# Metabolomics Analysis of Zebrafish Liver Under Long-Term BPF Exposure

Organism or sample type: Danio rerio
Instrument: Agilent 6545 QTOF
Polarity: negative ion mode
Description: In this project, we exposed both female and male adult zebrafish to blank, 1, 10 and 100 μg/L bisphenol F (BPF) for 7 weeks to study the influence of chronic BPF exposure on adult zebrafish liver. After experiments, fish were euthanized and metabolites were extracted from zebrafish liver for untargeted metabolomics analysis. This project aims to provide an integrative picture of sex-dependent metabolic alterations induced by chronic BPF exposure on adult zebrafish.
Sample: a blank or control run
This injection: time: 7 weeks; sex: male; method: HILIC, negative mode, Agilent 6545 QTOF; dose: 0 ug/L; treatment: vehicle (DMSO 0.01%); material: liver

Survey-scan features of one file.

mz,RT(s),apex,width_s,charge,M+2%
174.0,256,2.6e2,18,-,-
325.2,257,3.3e2,21,-,-
87.0,259,2.7e2,10,-,-
143.1,260,3.0e2,8,-,-
101.0,262,3.2e2,11,-,-
219.0,267,2.8e2,5,-,-
175.0,268,2.6e2,9,-,-
153.0,274,3.4e2,4,-,-
157.1,279,3.2e2,11,-,-
325.2,279,3.1e2,6,-,-
92.0,281,2.7e2,11,-,-
258.9,291,3.5e2,76,-,-
327.0,292,3.5e2,5,-,-
414.9,292,2.8e2,4,-,-
325.2,293,2.8e2,7,-,-
165.0,297,3.0e2,16,-,-
87.0,299,3.2e2,20,-,-
330.9,300,3.1e2,5,-,-
211.9,304,3.1e2,7,-,-
157.1,305,2.8e2,8,-,-
132.0,315,3.4e2,5,-,-
101.0,316,3.5e2,83,-,-
88.0,318,3.3e2,7,-,-
89.0,324,3.4e2,22,-,-
143.1,324,2.8e2,6,-,-
101.1,326,3.1e2,13,-,-
505.2,328,3.5e2,5,-,-
317.0,330,3.0e2,4,-,-
341.0,334,3.3e2,4,-,-
229.1,335,3.1e2,11,-,-
185.0,336,3.0e2,9,-,-
85.0,339,3.5e2,5,-,-
377.0,341,3.5e2,10,-,-
402.0,343,3.3e2,7,-,-
111.0,346,2.8e2,17,-,-
123.9,349,3.0e2,7,-,-
169.1,355,3.4e2,16,-,-
463.1,355,2.6e2,5,-,-
299.0,356,3.3e2,11,-,-
173.0,356,3.1e2,15,-,-
